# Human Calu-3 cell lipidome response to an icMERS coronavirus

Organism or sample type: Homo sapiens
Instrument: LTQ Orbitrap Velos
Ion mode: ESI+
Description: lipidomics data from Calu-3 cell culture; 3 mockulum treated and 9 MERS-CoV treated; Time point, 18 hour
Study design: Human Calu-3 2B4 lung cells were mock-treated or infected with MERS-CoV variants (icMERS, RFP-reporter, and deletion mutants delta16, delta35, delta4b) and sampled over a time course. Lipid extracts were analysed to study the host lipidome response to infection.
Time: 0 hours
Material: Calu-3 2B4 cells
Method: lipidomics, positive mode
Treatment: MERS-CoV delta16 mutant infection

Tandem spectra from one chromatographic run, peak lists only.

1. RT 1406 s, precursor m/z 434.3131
211.1190;89 | 281.3423;68 | 291.2350;178 | 316.3425;140
320.9714;149 | 323.0033;301 | 325.0116;119 | 350.1769;89
371.3085;69 | 376.4394;149 | 378.3714;87 | 390.2354;75
416.3977;582 | 417.3821;999

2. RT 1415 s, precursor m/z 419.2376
116.9627;320 | 166.9891;22 | 181.0652;31 | 193.0814;224
219.0691;65 | 221.0981;505 | 297.1516;999 | 323.2614;30
341.1965;31 | 363.3781;49 | 401.4107;149

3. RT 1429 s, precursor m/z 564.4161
424.3591;34 | 480.3705;999 | 481.3983;251 | 508.3762;426
509.3954;104 | 546.4908;71 | 547.3986;108 | 564.4121;365

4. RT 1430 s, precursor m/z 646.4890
429.4483;24 | 475.4402;115 | 492.4232;91 | 518.5070;40
534.4396;999 | 535.4451;69 | 541.4784;102 | 542.5783;25
574.5247;32 | 599.5920;181 | 600.6142;26 | 631.5768;229
632.6564;35

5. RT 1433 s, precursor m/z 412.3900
100.8730;89 | 113.1230;111 | 128.9541;190 | 148.0975;233
189.0186;106 | 266.1818;112 | 273.0261;155 | 301.1419;504
320.9016;89 | 352.3212;999 | 390.4390;98

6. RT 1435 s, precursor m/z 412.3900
231.0901;122 | 238.2283;106 | 272.9979;205 | 280.2975;77
301.1974;165 | 350.4129;86 | 352.4307;999 | 354.3414;82
355.1685;77 | 356.2835;80 | 367.1588;221 | 384.7227;106
394.3510;857 | 395.2325;541

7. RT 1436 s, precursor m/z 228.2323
122.0781;65 | 131.0813;73 | 132.9969;46 | 166.1632;51
168.1909;236 | 169.0179;183 | 170.1419;78 | 175.1852;298
183.0788;36 | 186.0107;38 | 192.0093;67 | 193.1736;571
210.2145;591 | 211.1103;999

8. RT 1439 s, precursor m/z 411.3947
217.0630;245 | 297.2631;72 | 321.1346;116 | 326.9196;64
351.2700;243 | 352.3082;333 | 353.2772;64 | 365.4230;113
367.4212;73 | 369.1692;215 | 375.3109;73 | 393.3584;999
394.4437;534 | 395.2355;92

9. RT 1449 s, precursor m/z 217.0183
83.0940;111 | 95.0275;82 | 109.0872;114 | 111.0531;54
128.9624;73 | 129.9670;68 | 143.0416;133 | 147.1089;114
155.0836;590 | 157.0762;860 | 158.0172;88 | 173.0722;729
175.0766;174 | 199.1127;999

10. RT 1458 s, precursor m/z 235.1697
109.0759;299 | 112.9953;159 | 149.0525;107 | 151.1185;196
159.0438;133 | 161.1102;93 | 165.1564;196 | 175.1683;113
177.1837;299 | 179.0478;675 | 189.1982;205 | 193.0548;897
217.1765;999 | 218.1592;175

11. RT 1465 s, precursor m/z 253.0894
59.0734;98 | 97.0886;157 | 109.1496;132 | 111.0506;87
123.0710;96 | 165.1149;93 | 175.0407;151 | 192.9315;308
194.9766;303 | 196.1192;134 | 207.2057;174 | 211.0511;600
217.1551;161 | 235.0799;999

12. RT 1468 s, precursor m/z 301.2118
149.0774;134 | 173.0150;32 | 177.0108;31 | 191.1471;33
201.1407;154 | 217.1530;451 | 219.1844;37 | 245.0922;41
256.2908;37 | 259.2727;35 | 260.0097;61 | 261.2615;35
284.2093;999 | 285.1808;378

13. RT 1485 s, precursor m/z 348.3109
89.0773;163 | 115.0172;248 | 152.1314;225 | 192.1770;173
206.9174;184 | 230.2318;177 | 245.1749;150 | 261.2202;192
286.1945;144 | 288.3064;152 | 320.3631;339 | 330.3256;592
331.3415;999 | 332.2248;795

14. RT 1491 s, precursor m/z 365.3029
96.9835;190 | 123.0709;107 | 137.0496;67 | 149.0202;67
151.1766;68 | 179.1826;80 | 249.1482;63 | 277.1753;71
305.2201;163 | 307.2958;167 | 329.3712;120 | 337.3413;56
347.2674;999 | 348.2912;211

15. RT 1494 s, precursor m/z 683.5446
301.2445;144 | 327.3008;157 | 427.2976;109 | 428.3851;208
429.2013;999 | 569.4957;223 | 598.5805;123 | 599.6562;95
607.6130;136 | 625.2979;101 | 647.6757;347 | 665.4370;206
666.4562;239 | 667.4505;116

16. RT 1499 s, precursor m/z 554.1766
469.4327;44 | 491.5146;42 | 492.4367;34 | 493.4968;39
494.4685;46 | 496.6678;34 | 509.4998;34 | 518.6078;37
519.5792;29 | 535.5633;44 | 536.4823;313 | 537.5051;999
545.0093;34 | 545.8127;60

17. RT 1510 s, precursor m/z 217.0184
111.0054;54 | 115.0620;48 | 121.1024;53 | 129.0466;55
145.1803;83 | 147.0202;116 | 155.0742;799 | 157.1101;546
158.0265;108 | 161.1682;87 | 173.0212;999 | 175.9470;80
189.0438;165 | 199.0344;873

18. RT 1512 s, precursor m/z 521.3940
283.2622;84 | 379.2964;102 | 420.4374;96 | 433.4831;193
459.3417;156 | 461.4425;369 | 462.6865;236 | 463.3641;175
477.4470;143 | 485.6839;94 | 486.4171;152 | 503.3990;999
504.4799;439 | 513.1644;122

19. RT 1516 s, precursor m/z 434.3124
98.9840;999 | 128.9540;218 | 130.0864;928 | 210.9506;324
378.6562;97

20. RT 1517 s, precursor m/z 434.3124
98.9192;173 | 193.1118;174 | 210.9360;248 | 236.2179;162
322.0713;241 | 322.9937;999 | 325.0773;442 | 349.1799;236
352.8215;290 | 375.3030;246 | 398.4242;435 | 399.4156;195
406.7185;193 | 417.3883;520

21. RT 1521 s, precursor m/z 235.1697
95.0783;94 | 123.0573;244 | 128.9693;219 | 137.1518;267
151.1256;141 | 165.1579;302 | 175.1519;91 | 176.2169;76
177.2057;78 | 179.0627;485 | 189.1198;84 | 191.1922;75
193.0494;505 | 217.1700;999

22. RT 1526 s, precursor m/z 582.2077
223.1179;36 | 255.2792;117 | 355.1278;58 | 371.0924;999
497.4428;580 | 498.4081;495 | 501.5500;46 | 519.3543;224
524.5132;51 | 525.4630;63 | 526.3914;121 | 537.3516;90
564.6275;164 | 565.7688;47

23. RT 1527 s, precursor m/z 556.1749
371.2846;89 | 415.4580;107 | 433.3767;101 | 471.3175;82
493.5430;152 | 498.4711;125 | 513.3937;373 | 521.4941;139
526.0336;85 | 537.5751;143 | 538.5267;844 | 539.4672;999
547.3973;190 | 548.1852;204

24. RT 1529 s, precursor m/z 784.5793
171.1382;949 | 184.0736;488 | 207.9982;106 | 227.2008;999
262.2355;26 | 300.1391;25 | 332.8194;30 | 379.7378;26
396.2025;28 | 437.7988;26 | 448.8946;31 | 451.7052;26
530.9151;28 | 564.2917;30

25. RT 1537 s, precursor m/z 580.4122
395.3678;109 | 478.4167;57 | 479.3955;28 | 496.3738;999
497.4788;229 | 517.4731;37 | 519.4658;39 | 520.5266;58
522.4440;46 | 524.4173;247 | 525.3730;45 | 562.3775;813
563.4741;195 | 571.7095;96

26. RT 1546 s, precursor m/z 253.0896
59.0784;119 | 99.0617;55 | 122.9232;71 | 151.0554;119
165.0622;61 | 177.0292;69 | 193.0319;272 | 195.0059;248
196.2259;68 | 197.1273;65 | 211.0565;610 | 217.2192;220
235.1350;999 | 236.1393;105

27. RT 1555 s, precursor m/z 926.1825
552.2327;999 | 570.2161;219 | 700.4450;107 | 806.5257;105
838.6179;165 | 839.8435;179 | 840.5646;301 | 864.3314;135
866.7964;197 | 867.7252;152 | 868.8886;176 | 882.5446;144
907.9865;108 | 909.0107;176

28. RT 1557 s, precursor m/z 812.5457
207.8924;318 | 530.3898;30 | 605.6503;241 | 627.6437;999
714.6365;120 | 715.6854;30 | 725.6460;296 | 726.8265;29
727.7341;33 | 752.5446;92 | 753.6006;78 | 754.5657;65
794.6507;105 | 795.6693;29

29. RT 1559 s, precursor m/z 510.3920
104.1040;79 | 167.9717;43 | 184.1257;76 | 240.1071;33
327.2841;41 | 425.1149;125 | 447.2336;52 | 449.2795;92
450.2561;59 | 451.4675;85 | 452.3397;32 | 492.4133;310
493.4412;999 | 510.3880;737

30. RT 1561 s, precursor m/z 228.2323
88.0893;87 | 128.0640;481 | 129.0790;90 | 134.9907;67
139.0717;78 | 150.0877;119 | 169.1067;146 | 170.1687;191
186.1995;159 | 192.2212;233 | 193.1737;691 | 194.2456;79
210.2396;999 | 211.2208;884

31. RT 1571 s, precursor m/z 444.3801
176.9780;323 | 255.1129;91 | 311.3448;115 | 315.0748;100
359.1350;225 | 381.2339;218 | 384.4555;120 | 385.1835;91
386.3173;107 | 389.3017;151 | 409.1141;174 | 426.2762;999
427.2822;751 | 429.1721;669

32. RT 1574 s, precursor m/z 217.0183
111.0198;61 | 115.0831;43 | 122.9504;53 | 128.9714;194
133.1230;61 | 155.0524;614 | 157.1489;551 | 157.9937;74
173.0321;597 | 175.0558;581 | 175.9859;73 | 189.1061;338
199.0725;999 | 200.1335;93

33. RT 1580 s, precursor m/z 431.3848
98.9841;999 | 123.1182;55 | 145.9238;49 | 208.9534;437
210.9509;196 | 215.8385;62 | 311.2943;195 | 312.2979;510
320.9175;76 | 343.0192;76 | 358.1482;45 | 372.8111;47
373.9530;58 | 431.3884;699

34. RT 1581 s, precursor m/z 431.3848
131.0217;59 | 149.1455;65 | 163.1703;67 | 173.0486;348
191.1220;79 | 209.0714;158 | 226.2419;82 | 228.2078;191
244.0798;999 | 311.2980;76 | 312.3231;203 | 319.0648;128
320.9273;236 | 413.4259;104

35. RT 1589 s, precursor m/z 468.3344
155.0107;38 | 294.3159;559 | 295.3193;366 | 296.3227;999
312.3261;255 | 313.3301;175 | 314.3333;559 | 392.2918;22
393.2967;45 | 394.2988;174 | 448.3191;34 | 450.3256;665
468.3361;944

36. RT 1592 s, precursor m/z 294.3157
70.9628;206 | 109.1451;202 | 180.1490;110 | 193.1097;286
217.1916;121 | 221.1169;119 | 234.1737;210 | 235.1342;142
237.1566;180 | 249.2326;131 | 253.2144;103 | 258.3032;286
276.2076;973 | 277.2410;999

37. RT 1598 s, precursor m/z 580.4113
478.4006;42 | 495.3479;29 | 496.3624;999 | 497.3481;247
520.3811;37 | 524.3657;157 | 562.3902;161 | 563.5001;44

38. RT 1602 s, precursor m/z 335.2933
95.0686;62 | 123.0932;97 | 165.1518;131 | 179.0946;61
191.1176;128 | 195.1395;73 | 249.9824;87 | 251.2118;123
261.3049;79 | 277.3279;211 | 279.2942;170 | 291.0858;55
299.1039;175 | 317.2744;999

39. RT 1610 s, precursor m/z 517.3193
211.0212;131 | 321.1846;235 | 323.1931;520 | 369.4436;135
377.2245;128 | 417.2111;144 | 439.3281;126 | 457.3549;385
459.3121;120 | 461.2896;305 | 473.3853;151 | 481.7489;202
499.4649;999 | 500.3209;296

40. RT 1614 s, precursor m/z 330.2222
95.8890;39 | 98.9851;48 | 128.9537;153 | 141.9073;47
144.0604;42 | 170.0874;50 | 198.8389;48 | 270.2420;158
282.3167;94 | 294.3171;109 | 300.9189;40 | 312.3265;999

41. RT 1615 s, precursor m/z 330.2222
83.0685;23 | 173.1307;25 | 229.2656;26 | 253.0967;48
254.0564;74 | 257.2687;29 | 268.2510;24 | 270.2902;204
271.1392;49 | 294.3078;31 | 295.2303;47 | 312.2674;999
313.2142;134

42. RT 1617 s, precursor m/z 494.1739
149.0992;41 | 307.1136;56 | 340.3727;111 | 364.1850;43
412.3484;79 | 431.4178;49 | 434.3187;66 | 435.4361;72
449.4391;70 | 460.5402;50 | 474.8535;63 | 475.4557;356
476.5167;999 | 477.3675;258

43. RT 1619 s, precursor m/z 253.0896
109.0719;115 | 138.0404;51 | 165.1417;57 | 175.0753;85
193.0431;430 | 194.9720;229 | 197.0728;43 | 207.2301;116
210.9695;645 | 212.0457;42 | 217.2444;95 | 225.2251;87
235.2438;999 | 236.1909;77

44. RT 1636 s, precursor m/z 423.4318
140.0609;848 | 141.0481;45 | 225.1222;19 | 245.1859;23
301.3159;24 | 349.3557;121 | 363.2195;25 | 367.3715;17
387.3431;27 | 405.3792;374 | 406.4384;92 | 414.9614;26
423.4326;999

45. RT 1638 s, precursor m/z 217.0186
83.0372;21 | 111.0218;42 | 121.1188;53 | 123.1055;22
129.0221;79 | 130.0352;38 | 133.0588;73 | 155.0541;579
157.0983;543 | 158.0422;81 | 161.1079;67 | 173.0410;761
175.9469;20 | 199.1480;999

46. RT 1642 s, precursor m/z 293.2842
95.0855;93 | 97.1010;125 | 109.1012;206 | 121.1013;100
123.1170;263 | 125.0962;114 | 128.9537;196 | 137.1328;117
149.1326;120 | 163.1484;84 | 167.1433;209 | 191.1797;152
275.2733;188 | 293.2810;999

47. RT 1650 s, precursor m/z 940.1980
199.1599;31 | 227.1578;23 | 340.0803;56 | 566.1600;999
584.1374;289 | 838.6678;33 | 852.7610;27 | 853.5910;137
854.4894;47 | 855.2416;38 | 882.6675;21 | 921.2217;34
922.9709;114

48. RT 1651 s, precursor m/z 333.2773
109.0200;160 | 134.9978;169 | 149.0577;102 | 151.0486;189
164.9427;127 | 179.0497;113 | 193.0908;121 | 221.2255;232
249.2217;184 | 263.2472;138 | 273.1811;192 | 277.2468;203
287.1076;104 | 315.3395;999

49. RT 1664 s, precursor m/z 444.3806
96.8857;191 | 109.1019;411 | 127.9725;165 | 128.9529;357
153.9403;182 | 299.0022;183 | 300.3264;999 | 311.2944;486
326.8782;182 | 379.6722;202 | 392.4621;192 | 395.4438;226
415.7575;203 | 426.4304;791

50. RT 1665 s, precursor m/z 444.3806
188.2161;92 | 222.1202;88 | 312.3196;82 | 339.2607;97
341.2221;156 | 360.0828;212 | 385.3342;118 | 386.3119;225
387.4051;87 | 399.4185;140 | 409.4289;85 | 426.4484;999
427.3243;730 | 429.1407;449

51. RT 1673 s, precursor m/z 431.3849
98.9842;999 | 104.0404;46 | 128.9537;117 | 175.1471;50
190.8699;47 | 208.9539;376 | 210.9510;193 | 283.0255;51
312.2982;191 | 341.0160;58 | 343.0183;281 | 359.0800;46
361.0264;282 | 373.9561;75

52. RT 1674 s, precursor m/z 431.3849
163.0824;157 | 173.0751;228 | 175.1176;88 | 193.1602;95
198.1710;112 | 209.0114;197 | 227.2000;104 | 228.1127;495
244.0501;999 | 312.2729;98 | 318.8936;193 | 320.8782;469
342.9710;190 | 413.3004;288

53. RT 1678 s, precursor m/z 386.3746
217.1416;223 | 218.2015;127 | 241.1548;158 | 256.2791;134
283.3185;129 | 297.2898;284 | 301.1051;178 | 326.3194;220
329.2162;134 | 338.3318;150 | 341.2745;249 | 345.1117;143
350.2921;123 | 369.4008;999

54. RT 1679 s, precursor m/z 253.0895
59.0625;125 | 123.0856;173 | 125.1277;78 | 151.0288;130
169.0356;92 | 192.9711;391 | 194.9817;205 | 196.1894;75
197.1101;128 | 207.1042;76 | 211.0751;410 | 217.2055;270
225.2050;92 | 235.2237;999

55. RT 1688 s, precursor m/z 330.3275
207.1442;25 | 229.1927;94 | 244.9929;33 | 245.9849;28
252.9928;32 | 270.2676;95 | 284.2223;22 | 285.0933;23
312.3223;409 | 313.3084;999 | 314.2281;34

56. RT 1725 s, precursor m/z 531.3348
245.2175;56 | 361.2686;132 | 376.4201;75 | 446.2813;84
467.7994;98 | 471.3695;155 | 472.4292;62 | 473.4346;204
475.3273;999 | 476.1866;66 | 487.2224;124 | 513.5028;623
514.5276;57 | 520.1298;79

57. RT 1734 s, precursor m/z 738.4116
91.9625;38 | 101.9663;33 | 116.9146;35 | 184.0736;107
191.1440;161 | 213.1254;604 | 297.1414;38 | 315.3421;36
331.0473;37 | 464.9069;39 | 512.1756;36 | 530.2635;66
548.2742;999 | 738.4094;975

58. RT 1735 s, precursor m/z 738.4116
184.0383;94 | 496.3521;143 | 548.3511;999 | 549.3629;101
640.7280;110 | 678.5317;75 | 679.4647;144 | 682.3892;60
694.9877;62 | 706.6254;66 | 708.0838;130 | 719.8367;95
720.6910;271 | 721.5276;149

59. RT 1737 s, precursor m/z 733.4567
183.9656;999 | 184.9578;190 | 629.5252;35 | 635.6072;38
645.8925;48 | 648.3060;232 | 673.5658;102 | 674.5476;52
675.8464;54 | 698.4023;61 | 701.6295;49 | 711.8428;54
715.4310;176 | 716.5779;260

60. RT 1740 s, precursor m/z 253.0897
59.0458;186 | 168.8888;90 | 174.9698;120 | 176.9764;79
193.0770;282 | 195.1497;328 | 196.0655;78 | 197.2121;129
199.0894;56 | 207.0033;139 | 211.0177;599 | 217.1718;113
235.2296;999 | 236.2006;169

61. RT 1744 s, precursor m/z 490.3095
264.1252;172 | 345.2578;257 | 371.1950;349 | 379.4399;159
419.2607;203 | 421.4807;180 | 427.1582;167 | 430.3534;295
432.3048;176 | 446.0400;515 | 455.3716;402 | 472.4094;999
473.4204;957 | 481.7727;364

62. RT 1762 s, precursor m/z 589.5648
306.3128;999 | 369.2924;27 | 379.3506;39 | 416.4090;69
475.5112;35 | 485.4185;53 | 489.5494;43 | 505.3306;49
530.5419;43 | 531.3733;43 | 545.5170;48 | 571.5522;169
572.6788;68 | 573.4894;115

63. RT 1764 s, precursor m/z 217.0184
111.0034;55 | 114.1362;69 | 129.1185;104 | 129.8778;42
147.1734;50 | 155.0953;600 | 157.1082;777 | 157.9735;120
173.0841;999 | 174.2102;146 | 175.1288;153 | 189.0884;151
199.0802;978 | 200.1924;52

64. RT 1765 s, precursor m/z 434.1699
98.9840;280 | 104.9377;34 | 128.9538;79 | 163.0606;95
210.9510;92 | 237.0796;999 | 395.3057;34

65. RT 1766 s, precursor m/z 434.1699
237.1060;273 | 320.8528;40 | 321.9748;26 | 323.0276;100
374.1911;25 | 375.2495;31 | 376.2264;23 | 385.1586;999
417.2963;218

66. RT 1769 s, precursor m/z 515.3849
395.4003;161 | 427.3673;176 | 429.9787;362 | 431.0482;132
441.2415;295 | 455.3059;164 | 457.1490;265 | 458.2000;130
459.2478;882 | 470.5571;210 | 471.5524;234 | 488.3925;214
497.4240;999 | 498.3919;210

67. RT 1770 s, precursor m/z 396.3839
123.0975;141 | 151.1035;99 | 152.1302;120 | 165.1371;93
166.0742;88 | 180.1561;77 | 194.1610;128 | 242.2761;83
352.2479;139 | 354.3734;999 | 355.3351;232 | 360.3728;172
378.3609;354 | 379.2924;236

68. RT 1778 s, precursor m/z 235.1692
128.9606;105 | 131.0842;66 | 133.0843;140 | 135.0516;180
151.0831;133 | 165.1565;116 | 177.1312;120 | 179.1708;271
191.2246;89 | 193.1014;710 | 199.1333;95 | 217.1993;999
217.9923;78 | 225.0803;66

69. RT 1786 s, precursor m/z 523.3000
116.9647;114 | 193.0226;101 | 221.0747;115 | 297.1751;31
309.1208;95 | 325.1316;468 | 401.1943;999 | 445.3323;26
505.4701;87

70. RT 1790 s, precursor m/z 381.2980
123.1360;70 | 137.0536;74 | 151.1499;70 | 191.2475;62
193.1594;66 | 221.2172;70 | 315.3743;63 | 321.3967;86
335.4000;114 | 345.3688;131 | 353.2859;60 | 354.4144;240
363.3670;999 | 364.3021;59

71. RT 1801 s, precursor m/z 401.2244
193.1480;20 | 257.2248;21 | 289.2249;21 | 341.0799;35
345.1938;999 | 346.2263;160 | 355.4109;82 | 365.4292;28
383.2874;265

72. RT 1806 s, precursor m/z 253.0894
59.0237;87 | 129.1098;123 | 134.9644;108 | 151.1473;97
153.1982;103 | 179.1271;86 | 193.0291;349 | 195.1151;231
197.1176;95 | 207.1547;139 | 210.9361;926 | 217.1898;213
225.2074;92 | 235.1266;999

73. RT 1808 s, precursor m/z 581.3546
440.3718;154 | 447.2090;136 | 495.3107;143 | 495.9357;133
519.4327;195 | 520.4568;592 | 521.4005;266 | 524.3618;139
537.3458;133 | 540.0499;127 | 549.4630;129 | 563.5082;999
564.4822;286 | 572.8868;256

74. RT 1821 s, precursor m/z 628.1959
223.0579;514 | 286.2588;168 | 341.3259;887 | 342.3174;159
371.0944;999 | 383.3625;203 | 439.3431;163 | 445.1505;441
542.9943;199 | 565.4164;410 | 583.8756;200 | 593.2120;524
610.4880;397 | 611.4145;859

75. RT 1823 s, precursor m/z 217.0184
85.0900;35 | 111.0844;118 | 115.0433;77 | 128.9877;138
129.9842;48 | 132.9612;165 | 155.0432;702 | 157.0507;591
157.9684;87 | 161.0329;55 | 173.0268;999 | 175.0347;246
182.0002;64 | 199.0715;848

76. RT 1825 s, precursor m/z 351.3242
111.1016;60 | 123.0647;100 | 151.1199;132 | 165.0925;74
193.1287;143 | 235.1967;95 | 270.2722;53 | 291.2911;111
292.9912;60 | 305.2427;52 | 315.3795;123 | 319.3270;70
333.2656;999 | 334.2752;160

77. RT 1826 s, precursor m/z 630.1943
223.0581;410 | 225.0901;214 | 347.3285;347 | 371.1860;241
373.1939;452 | 518.3223;218 | 525.3511;476 | 545.3456;185
571.5066;202 | 574.0447;290 | 587.5919;338 | 611.7775;999
612.5662;952 | 613.4921;377

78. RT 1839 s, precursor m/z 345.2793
149.1090;99 | 163.1153;54 | 187.1699;119 | 201.0950;999
217.2249;114 | 219.2070;195 | 229.2120;109 | 233.2300;139
243.2411;642 | 261.2723;100 | 271.1568;66 | 285.1954;63
287.2524;65 | 327.2841;473

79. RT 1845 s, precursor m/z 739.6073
329.3034;151 | 409.1706;107 | 455.2095;326 | 456.2021;177
636.7991;180 | 641.7009;169 | 655.0937;169 | 680.6147;165
681.6744;236 | 703.4900;999 | 704.4118;129 | 721.5190;253
722.3536;210 | 739.5984;624

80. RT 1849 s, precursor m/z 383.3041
123.0091;127 | 219.2786;75 | 237.2335;59 | 257.2984;53
309.2839;70 | 323.3250;999 | 324.3268;174 | 325.2861;51
327.3562;73 | 340.7102;45 | 341.3126;85 | 347.3831;57
365.3543;622 | 366.4005;188

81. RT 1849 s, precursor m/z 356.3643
181.9360;115 | 267.9998;368 | 268.9980;155 | 285.0094;352
286.0110;508 | 287.0069;324 | 292.0923;101 | 295.2997;999
310.3154;113 | 310.3487;114 | 315.0539;104 | 330.6627;111
338.3430;884 | 341.1562;107

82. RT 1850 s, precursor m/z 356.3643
267.0082;45 | 268.0970;96 | 269.2471;42 | 285.0800;59
287.1858;66 | 295.3204;508 | 296.2474;206 | 309.3119;42
310.3096;133 | 312.3082;43 | 321.2788;61 | 326.2547;46
338.3295;999 | 339.2490;497

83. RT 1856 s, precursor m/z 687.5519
329.2157;999 | 381.2927;431 | 403.2701;124 | 669.4698;22

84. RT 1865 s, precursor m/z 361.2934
97.0728;137 | 137.1094;130 | 165.1191;204 | 176.1961;204
217.2181;187 | 221.1606;133 | 277.2620;258 | 303.0359;161
305.2566;147 | 325.4050;142 | 341.4227;111 | 343.3273;999
344.2680;487 | 345.3947;147

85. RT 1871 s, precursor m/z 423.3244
126.9761;107 | 309.2368;58 | 319.2701;191 | 333.3743;83
335.3104;45 | 349.1998;58 | 361.3505;79 | 363.3734;124
375.4033;138 | 382.2204;273 | 387.3052;74 | 405.3102;999
406.2741;185 | 414.7654;61

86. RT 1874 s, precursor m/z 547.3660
164.9189;143 | 415.2915;103 | 431.7518;139 | 443.3517;102
459.4698;172 | 465.3725;93 | 473.5197;163 | 487.3627;400
489.2181;444 | 501.7039;158 | 511.6855;152 | 516.5104;104
529.5915;999 | 530.4957;595

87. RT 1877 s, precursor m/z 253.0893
59.0891;100 | 137.1290;86 | 139.1030;80 | 153.1239;75
165.1860;98 | 175.1092;73 | 193.0197;315 | 195.1379;169
197.1534;208 | 207.2595;113 | 211.0272;508 | 217.2590;156
235.1751;999 | 236.2708;93

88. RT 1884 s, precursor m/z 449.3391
122.9967;50 | 337.3062;86 | 365.1268;39 | 375.4133;76
389.3167;182 | 390.3863;41 | 391.3463;147 | 393.3125;74
403.4496;38 | 413.4254;45 | 431.3745;999 | 432.2709;108
433.2453;63 | 441.4438;48

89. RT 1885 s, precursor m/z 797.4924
485.1677;222 | 490.3632;348 | 491.3195;957 | 492.1976;279
513.2666;853 | 531.3220;239 | 635.5872;447 | 712.4437;808
737.4724;999 | 738.5510;701 | 739.4893;292 | 753.2836;235
755.4944;236 | 779.4315;747

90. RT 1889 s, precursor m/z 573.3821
287.2759;295 | 441.1703;152 | 452.5227;168 | 488.1606;345
489.1030;218 | 494.5071;198 | 513.2324;546 | 515.2184;954
529.4890;171 | 537.6205;297 | 555.3754;999 | 556.3729;447
557.4632;153 | 564.6433;242

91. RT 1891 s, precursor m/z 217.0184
98.9737;46 | 105.0981;49 | 110.9931;108 | 123.1124;53
129.0582;75 | 155.0889;795 | 157.0674;471 | 157.9514;68
161.0616;35 | 173.1170;999 | 175.0716;51 | 189.1577;174
199.1265;839 | 200.1442;46
